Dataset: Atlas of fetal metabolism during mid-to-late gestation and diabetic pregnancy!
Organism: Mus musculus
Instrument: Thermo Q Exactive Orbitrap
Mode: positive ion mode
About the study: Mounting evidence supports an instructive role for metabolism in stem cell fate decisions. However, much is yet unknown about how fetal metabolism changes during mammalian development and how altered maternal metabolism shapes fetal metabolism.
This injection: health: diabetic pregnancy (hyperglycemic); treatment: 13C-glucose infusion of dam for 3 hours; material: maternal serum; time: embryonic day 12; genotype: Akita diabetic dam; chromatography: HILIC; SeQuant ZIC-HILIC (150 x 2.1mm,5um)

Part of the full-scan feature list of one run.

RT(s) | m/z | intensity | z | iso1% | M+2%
345 | 538.093 | 2.3e4 | - | - | -
345 | 174.148 | 2.2e4 | - | - | -
347 | 116.102 | 3.4e5 | - | - | -
347 | 117.068 | 2.5e5 | - | - | -
347 | 160.096 | 1.8e5 | - | - | -
347 | 394.091 | 8.8e4 | - | - | -
347 | 245.015 | 8.5e4 | - | - | -
347 | 116.050 | 7.3e4 | - | - | -
347 | 337.159 | 6.5e4 | - | - | -
347 | 420.087 | 6.2e4 | - | - | -
347 | 923.685 | 6.0e4 | 3 | 102 | -
347 | 113.107 | 5.2e4 | - | - | -
347 | 320.159 | 4.6e4 | - | - | -
347 | 923.908 | 4.4e4 | - | - | -
347 | 832.919 | 2.8e4 | - | - | -
347 | 831.115 | 2.4e4 | - | - | -
350 | 923.351 | 9.8e4 | - | - | -
350 | 354.200 | 8.8e4 | 1 | 23 | -
350 | 923.572 | 6.8e4 | - | - | -
350 | 923.463 | 6.7e4 | 3 | 91 | -
350 | 173.091 | 6.3e4 | - | - | -
350 | 831.216 | 3.7e4 | - | - | -
350 | 360.078 | 3.3e4 | - | - | -
350 | 90.092 | 3.1e4 | - | - | -
350 | 467.041 | 2.5e4 | - | - | -
350 | 260.989 | 2.3e4 | - | - | -
350 | 236.148 | 2.3e4 | - | - | -
350 | 249.029 | 1.9e4 | - | - | -
350 | 924.240 | 1.7e4 | - | - | -
354 | 116.076 | 2.4e5 | - | - | -
354 | 731.236 | 2.2e5 | 1 | 46 | -
354 | 382.124 | 2.1e5 | 1 | 15 | -
354 | 116.077 | 1.4e5 | - | - | -
354 | 117.076 | 1.1e5 | - | - | -
354 | 133.101 | 6.3e4 | - | - | -
354 | 309.146 | 3.9e4 | - | - | -
354 | 262.139 | 3.2e4 | - | - | -
354 | 273.107 | 2.5e4 | - | - | -
354 | 498.279 | 2.2e4 | - | - | -
354 | 152.070 | 2.1e4 | - | - | -
357 | 117.068 | 2.4e5 | - | - | -
357 | 116.062 | 2.0e5 | - | - | -
357 | 250.139 | 1.4e5 | - | - | -
357 | 748.227 | 6.4e4 | 1 | 41 | -
357 | 217.117 | 5.1e4 | - | - | -
357 | 297.143 | 3.7e4 | - | - | -
357 | 969.252 | 3.2e4 | - | - | -
357 | 245.123 | 2.9e4 | - | - | -
357 | 456.102 | 2.8e4 | - | - | -
357 | 190.143 | 2.4e4 | - | - | -
357 | 257.073 | 1.6e4 | - | - | -
360 | 229.154 | 3.3e5 | 1 | 12 | -
360 | 90.055 | 1.9e5 | - | - | -
360 | 116.080 | 1.4e5 | - | - | -
360 | 286.175 | 7.3e4 | - | - | -
360 | 133.045 | 5.5e4 | - | - | -
360 | 136.021 | 4.9e4 | - | - | -
360 | 133.055 | 3.8e4 | - | - | -
360 | 227.138 | 3.7e4 | - | - | -
360 | 134.057 | 3.5e4 | - | - | -
360 | 211.104 | 3.4e4 | - | - | -
360 | 267.058 | 3.4e4 | - | - | -
360 | 183.077 | 2.4e4 | - | - | -
363 | 165.054 | 3.6e5 | 1 | 10 | -
363 | 970.363 | 3.5e5 | 1 | 25 | -
363 | 116.088 | 1.7e5 | - | - | -
363 | 116.063 | 1.1e5 | - | - | -
363 | 138.052 | 1.0e5 | - | - | -
363 | 254.122 | 9.0e4 | - | - | -
363 | 971.700 | 8.0e4 | - | - | -
363 | 971.589 | 7.6e4 | - | - | -
363 | 972.147 | 7.5e4 | - | - | -
363 | 147.044 | 7.4e4 | - | - | -
363 | 797.247 | 6.9e4 | 1 | 46 | -
363 | 119.049 | 6.3e4 | - | - | -
363 | 123.044 | 5.9e4 | - | - | -
363 | 314.133 | 5.9e4 | - | - | -
363 | 180.068 | 5.9e4 | - | - | -
363 | 969.918 | 4.9e4 | - | - | -
363 | 290.159 | 4.5e4 | - | - | -
363 | 219.133 | 4.4e4 | - | - | -
363 | 117.108 | 4.1e4 | - | - | -
363 | 160.034 | 2.6e4 | - | - | -
363 | 212.052 | 2.4e4 | - | - | -
363 | 171.016 | 2.4e4 | - | - | -
363 | 122.096 | 2.2e4 | - | - | -
363 | 107.842 | 2.2e4 | - | - | -
363 | 107.830 | 2.0e4 | - | - | -
366 | 155.042 | 3.4e5 | - | - | -
366 | 161.091 | 3.2e5 | 1 | 12 | 7
366 | 970.252 | 3.1e5 | 3 | 137 | -
366 | 143.081 | 2.6e5 | - | - | -
366 | 333.167 | 1.5e5 | - | - | -
366 | 970.031 | 1.1e5 | - | - | -
366 | 204.062 | 9.7e4 | - | - | -
366 | 160.125 | 9.0e4 | - | - | -
366 | 393.167 | 9.0e4 | - | - | -
366 | 279.100 | 7.7e4 | - | - | -
366 | 968.249 | 6.9e4 | 3 | 217 | -
366 | 871.624 | 6.7e4 | - | - | -
366 | 226.044 | 6.7e4 | - | - | -
366 | 182.054 | 5.5e4 | - | - | -
366 | 231.062 | 5.2e4 | - | - | -
366 | 872.025 | 4.9e4 | - | - | -
366 | 871.724 | 4.9e4 | - | - | -
366 | 973.702 | 4.7e4 | - | - | -
366 | 182.072 | 4.2e4 | - | - | -
366 | 364.090 | 4.2e4 | - | - | -
366 | 160.120 | 3.8e4 | - | - | -
366 | 261.120 | 3.2e4 | - | - | -
366 | 348.175 | 2.7e4 | - | - | -
366 | 212.116 | 2.5e4 | - | - | -
366 | 122.067 | 1.9e4 | - | - | -
366 | 133.105 | 1.7e4 | - | - | -
369 | 162.090 | 2.7e5 | 1 | 8 | -
369 | 970.142 | 2.1e5 | 3 | 204 | -
369 | 160.111 | 1.7e5 | - | - | -
369 | 971.031 | 1.2e5 | - | - | -
369 | 163.109 | 9.8e4 | - | - | -
369 | 968.361 | 8.9e4 | 3 | 160 | -
369 | 875.531 | 7.0e4 | 2 | 93 | -
369 | 162.121 | 6.4e4 | - | - | -
369 | 162.098 | 6.2e4 | - | - | -
369 | 873.227 | 5.8e4 | 2 | 71 | -
369 | 160.160 | 5.5e4 | - | - | -
369 | 875.932 | 4.6e4 | - | - | -
369 | 117.077 | 4.2e4 | - | - | -
369 | 133.079 | 3.2e4 | - | - | -
372 | 970.697 | 3.4e5 | - | - | -
372 | 250.050 | 1.5e5 | - | - | -
372 | 188.034 | 6.7e4 | - | - | -
372 | 161.130 | 5.7e4 | - | - | -
372 | 876.833 | 4.9e4 | - | - | -
372 | 873.425 | 4.7e4 | 2 | 93 | -
372 | 968.138 | 4.7e4 | 3 | 259 | -
372 | 213.084 | 4.2e4 | - | - | -
372 | 445.163 | 3.5e4 | - | - | -
372 | 157.097 | 3.5e4 | - | - | -
372 | 175.057 | 2.6e4 | - | - | -
372 | 365.173 | 2.4e4 | - | - | -
372 | 166.097 | 2.2e4 | - | - | -
372 | 232.117 | 2.1e4 | - | - | -
372 | 205.085 | 2.1e4 | - | - | -
375 | 116.102 | 1.6e5 | - | - | -
375 | 160.156 | 1.3e5 | - | - | -
375 | 968.916 | 9.0e4 | - | - | -
375 | 876.435 | 8.7e4 | 2 | 54 | -
375 | 162.103 | 7.2e4 | - | - | -
375 | 875.130 | 7.1e4 | 2 | 85 | -
375 | 873.327 | 6.5e4 | 2 | 114 | -
375 | 873.628 | 5.9e4 | 1 | 81 | 103
375 | 971.923 | 5.9e4 | 3 | 109 | -
375 | 173.055 | 5.3e4 | - | - | -
375 | 175.132 | 5.0e4 | - | - | -
375 | 162.123 | 4.9e4 | - | - | -
375 | 972.481 | 4.5e4 | - | - | -
375 | 155.154 | 4.2e4 | - | - | -
375 | 206.044 | 4.1e4 | - | - | -
375 | 175.098 | 3.3e4 | - | - | -
375 | 974.484 | 3.3e4 | - | - | -
375 | 973.814 | 2.9e4 | - | - | -
375 | 414.225 | 2.0e4 | - | - | -
378 | 162.058 | 2.3e5 | - | - | -
378 | 144.101 | 1.8e5 | - | - | -
378 | 160.079 | 1.4e5 | - | - | -
378 | 213.063 | 9.2e4 | - | - | -
378 | 247.128 | 7.3e4 | - | - | -
378 | 873.527 | 6.8e4 | 1 | 55 | -
378 | 386.194 | 6.1e4 | - | - | -
378 | 875.233 | 5.3e4 | 2 | 148 | -
378 | 329.094 | 5.0e4 | - | - | -
378 | 875.332 | 4.4e4 | 2 | 76 | -
378 | 176.104 | 4.1e4 | - | - | -
378 | 972.033 | 3.9e4 | 3 | 126 | -
378 | 112.076 | 3.5e4 | - | - | -
378 | 349.206 | 3.4e4 | - | - | -
378 | 385.127 | 3.0e4 | - | - | -
378 | 116.143 | 2.4e4 | - | - | -
378 | 408.176 | 2.2e4 | - | - | -
382 | 175.082 | 6.1e4 | - | - | -
382 | 175.045 | 6.0e4 | - | - | -
382 | 236.123 | 5.9e4 | - | - | -
382 | 147.022 | 4.7e4 | - | - | -
382 | 972.813 | 2.8e4 | 3 | 100 | -
382 | 871.824 | 2.6e4 | - | - | -
382 | 875.026 | 2.3e4 | - | - | -
385 | 162.165 | 1.2e5 | - | - | -
385 | 160.185 | 8.5e4 | - | - | -
385 | 719.237 | 5.9e4 | - | - | -
385 | 260.073 | 4.7e4 | - | - | -
385 | 129.066 | 4.2e4 | - | - | -
385 | 104.059 | 4.1e4 | - | - | -
385 | 104.099 | 3.2e4 | - | - | -
388 | 342.201 | 5.8e4 | - | - | -
388 | 149.128 | 5.4e4 | - | - | -
388 | 276.143 | 5.3e4 | - | - | -
388 | 221.018 | 3.7e4 | - | - | -
388 | 402.103 | 2.5e4 | - | - | -
388 | 304.114 | 2.1e4 | - | - | -
391 | 185.055 | 1.3e5 | - | - | -
391 | 262.128 | 4.5e4 | - | - | -
391 | 104.082 | 3.7e4 | - | - | -
391 | 104.042 | 3.7e4 | - | - | -
391 | 419.136 | 3.1e4 | - | - | -
391 | 100.076 | 2.0e4 | - | - | -
395 | 259.091 | 3.2e5 | 1 | 21 | 14
395 | 315.157 | 2.6e5 | - | - | -
395 | 163.053 | 1.5e5 | - | - | -
395 | 190.049 | 2.7e4 | - | - | -
395 | 150.076 | 2.0e4 | - | - | -
395 | 274.110 | 1.9e4 | - | - | -
395 | 151.111 | 1.7e4 | - | - | -
398 | 148.060 | 3.4e5 | - | - | -
398 | 413.095 | 2.8e5 | 1 | 13 | -
398 | 212.130 | 2.2e5 | - | - | -
398 | 212.014 | 2.1e5 | - | - | -
398 | 211.088 | 9.7e4 | - | - | -
398 | 248.112 | 8.1e4 | - | - | -
398 | 435.077 | 8.0e4 | - | - | -
398 | 263.110 | 6.8e4 | - | - | -
398 | 238.091 | 5.9e4 | - | - | -
398 | 755.016 | 5.3e4 | - | - | -
398 | 361.170 | 4.8e4 | - | - | -
398 | 315.078 | 4.6e4 | - | - | -
398 | 318.937 | 4.2e4 | - | - | -
398 | 195.087 | 4.0e4 | - | - | -
398 | 414.139 | 3.9e4 | - | - | -
398 | 216.062 | 3.8e4 | - | - | -
398 | 302.098 | 3.1e4 | - | - | -
398 | 334.138 | 3.0e4 | - | - | -
398 | 230.101 | 2.9e4 | - | - | -
401 | 199.036 | 2.1e5 | - | - | -
401 | 212.086 | 1.8e5 | - | - | -
401 | 176.128 | 1.1e5 | - | - | -
401 | 76.040 | 1.1e5 | - | - | -
401 | 220.081 | 9.0e4 | - | - | -
401 | 313.982 | 8.6e4 | - | - | -
401 | 206.132 | 8.1e4 | - | - | -
401 | 304.085 | 6.6e4 | - | - | -
401 | 247.057 | 6.3e4 | - | - | -
401 | 287.143 | 5.6e4 | - | - | -
401 | 126.895 | 3.5e4 | - | - | -
401 | 196.080 | 2.2e4 | - | - | -
404 | 192.065 | 3.4e5 | - | - | -
404 | 189.106 | 3.0e5 | - | - | -
404 | 255.117 | 2.9e5 | 1 | 29 | 28
404 | 166.070 | 2.7e5 | 1 | 21 | -
404 | 198.068 | 2.5e5 | - | - | -
404 | 122.027 | 2.2e5 | - | - | -
404 | 212.063 | 2.0e5 | - | - | -
404 | 176.077 | 2.0e5 | - | - | -
404 | 198.025 | 1.7e5 | - | - | -
404 | 301.073 | 1.6e5 | - | - | -
404 | 256.102 | 1.6e5 | - | - | -
404 | 198.107 | 1.6e5 | - | - | -
404 | 165.075 | 1.3e5 | - | - | -
404 | 204.086 | 1.2e5 | - | - | -
404 | 202.068 | 1.1e5 | - | - | -
404 | 228.107 | 9.6e4 | - | - | -
404 | 168.076 | 9.1e4 | - | - | -
404 | 305.080 | 7.5e4 | - | - | -
404 | 264.107 | 6.4e4 | - | - | -
404 | 261.137 | 6.3e4 | - | - | -
404 | 210.096 | 5.8e4 | - | - | -
404 | 102.091 | 3.4e4 | - | - | -
407 | 258.127 | 3.3e5 | - | - | -
407 | 162.075 | 2.9e5 | - | - | -
407 | 212.177 | 2.7e5 | - | - | -
407 | 253.110 | 2.6e5 | - | - | -
407 | 169.080 | 2.4e5 | - | - | -
407 | 212.084 | 2.2e5 | - | - | -
407 | 254.113 | 2.1e5 | - | - | -
407 | 669.177 | 1.8e5 | 1 | 39 | 39
407 | 212.111 | 1.8e5 | - | - | -
407 | 707.072 | 1.8e5 | - | - | -
407 | 127.039 | 1.7e5 | - | - | -
407 | 338.048 | 1.7e5 | - | - | -
407 | 310.111 | 1.6e5 | - | - | -
407 | 224.093 | 1.5e5 | - | - | -
407 | 340.046 | 1.5e5 | - | - | -
407 | 85.029 | 1.5e5 | - | - | -
407 | 287.134 | 1.5e5 | - | - | -
407 | 721.052 | 1.4e5 | - | - | -
407 | 212.009 | 1.3e5 | - | - | -
407 | 229.111 | 1.2e5 | - | - | -
407 | 151.069 | 1.2e5 | - | - | -
407 | 193.094 | 1.2e5 | - | - | -
407 | 256.164 | 1.1e5 | - | - | -
407 | 336.052 | 9.7e4 | - | - | -
407 | 177.043 | 9.2e4 | - | - | -
407 | 79.229 | 9.1e4 | - | - | -
407 | 203.014 | 9.0e4 | - | - | -
407 | 197.007 | 8.8e4 | - | - | -
407 | 144.065 | 8.2e4 | - | - | -
407 | 284.938 | 8.2e4 | - | - | -
407 | 179.040 | 7.5e4 | - | - | -
407 | 212.052 | 7.4e4 | - | - | -
407 | 282.940 | 7.4e4 | - | - | -
407 | 444.055 | 7.4e4 | - | - | -
407 | 79.007 | 7.2e4 | - | - | -
407 | 240.117 | 6.9e4 | - | - | -
407 | 446.052 | 6.9e4 | - | - | -
407 | 199.093 | 6.6e4 | - | - | -
407 | 146.060 | 6.5e4 | - | - | -
407 | 79.451 | 6.4e4 | - | - | -
407 | 318.093 | 6.0e4 | - | - | -
407 | 339.076 | 5.9e4 | - | - | -
407 | 499.054 | 5.8e4 | - | - | -
407 | 280.109 | 5.6e4 | - | - | -
407 | 292.101 | 5.3e4 | - | - | -
407 | 497.057 | 5.1e4 | - | - | -
407 | 164.082 | 4.6e4 | - | - | -
407 | 385.002 | 4.1e4 | - | - | -
407 | 174.076 | 3.9e4 | - | - | -
407 | 208.088 | 3.9e4 | - | - | -
409 | 120.062 | 3.6e5 | - | - | -
409 | 235.092 | 2.7e5 | - | - | -
409 | 303.137 | 2.7e5 | 1 | 31 | -
409 | 120.048 | 2.3e5 | 1 | 16 | -
409 | 310.119 | 2.2e5 | - | - | -
409 | 307.025 | 2.0e5 | 1 | 26 | -
409 | 404.100 | 1.8e5 | 1 | 22 | -
409 | 198.064 | 1.7e5 | - | - | -
409 | 213.094 | 1.4e5 | - | - | -
409 | 234.096 | 1.3e5 | - | - | -
409 | 179.054 | 1.3e5 | - | - | -
409 | 120.055 | 1.2e5 | - | - | -
409 | 239.123 | 1.2e5 | - | - | -
409 | 194.117 | 1.1e5 | - | - | -
409 | 274.089 | 1.1e5 | - | - | -
409 | 332.093 | 1.1e5 | - | - | -
409 | 313.045 | 8.7e4 | - | - | -
409 | 392.119 | 7.2e4 | - | - | -
409 | 307.109 | 7.0e4 | - | - | -
409 | 290.153 | 6.4e4 | - | - | -
409 | 293.096 | 5.6e4 | - | - | -
409 | 306.028 | 5.5e4 | - | - | -
409 | 102.066 | 4.8e4 | - | - | -
409 | 203.129 | 4.5e4 | - | - | -
409 | 320.073 | 3.8e4 | - | - | -
413 | 229.117 | 2.8e5 | - | - | -
413 | 212.059 | 2.4e5 | - | - | -
413 | 308.113 | 1.3e5 | - | - | -
413 | 178.070 | 1.0e5 | - | - | -
413 | 219.097 | 9.9e4 | - | - | -
413 | 771.208 | 7.2e4 | - | - | -
413 | 410.121 | 6.4e4 | - | - | -
413 | 212.137 | 5.2e4 | - | - | -
413 | 429.169 | 5.1e4 | - | - | -
413 | 403.104 | 4.1e4 | - | - | -
416 | 120.029 | 3.4e5 | - | - | -
416 | 121.062 | 2.2e5 | - | - | -
416 | 188.102 | 2.2e5 | - | - | -
416 | 161.091 | 2.0e5 | - | - | -
416 | 220.050 | 2.0e5 | - | - | -
416 | 120.082 | 1.8e5 | - | - | -
416 | 174.087 | 1.8e5 | - | - | -
416 | 290.133 | 1.4e5 | - | - | -
416 | 221.053 | 1.3e5 | - | - | -
416 | 222.057 | 1.1e5 | - | - | -
416 | 735.231 | 1.1e5 | - | - | -
416 | 358.196 | 1.1e5 | - | - | -
416 | 487.179 | 1.0e5 | - | - | -
416 | 176.091 | 9.5e4 | - | - | -
416 | 294.117 | 8.4e4 | - | - | -
416 | 120.075 | 8.3e4 | - | - | -
416 | 120.073 | 7.4e4 | - | - | -
416 | 102.128 | 5.1e4 | - | - | -
416 | 314.133 | 4.7e4 | - | - | -
416 | 102.044 | 4.7e4 | - | - | -
419 | 494.196 | 3.6e5 | 1 | 30 | 17
419 | 502.143 | 3.4e5 | 1 | 15 | -
419 | 156.082 | 2.4e5 | - | - | -
419 | 318.128 | 2.4e5 | 1 | 33 | 25
419 | 489.179 | 2.1e5 | - | - | -
419 | 490.182 | 1.7e5 | - | - | -
419 | 491.186 | 1.6e5 | - | - | -
419 | 156.085 | 1.3e5 | - | - | -
419 | 156.102 | 1.3e5 | - | - | -
419 | 324.148 | 1.2e5 | - | - | -
419 | 120.056 | 1.1e5 | - | - | -
419 | 120.074 | 1.0e5 | - | - | -
419 | 493.198 | 9.8e4 | - | - | -
419 | 82.052 | 9.0e4 | - | - | -
419 | 492.189 | 8.9e4 | - | - | -
419 | 225.067 | 8.7e4 | - | - | -
419 | 403.140 | 6.9e4 | - | - | -
419 | 407.073 | 6.7e4 | - | - | -
419 | 497.206 | 5.9e4 | - | - | -
419 | 112.087 | 5.6e4 | - | - | -
419 | 367.163 | 5.4e4 | - | - | -
419 | 263.073 | 5.2e4 | - | - | -
422 | 397.120 | 3.6e5 | 1 | 26 | 16
422 | 156.023 | 3.0e5 | - | - | -
422 | 250.098 | 1.9e5 | - | - | -
422 | 392.102 | 1.8e5 | - | - | -
422 | 385.121 | 1.5e5 | - | - | -
422 | 156.068 | 1.4e5 | - | - | -
422 | 393.106 | 1.4e5 | - | - | -
422 | 386.124 | 1.2e5 | - | - | -
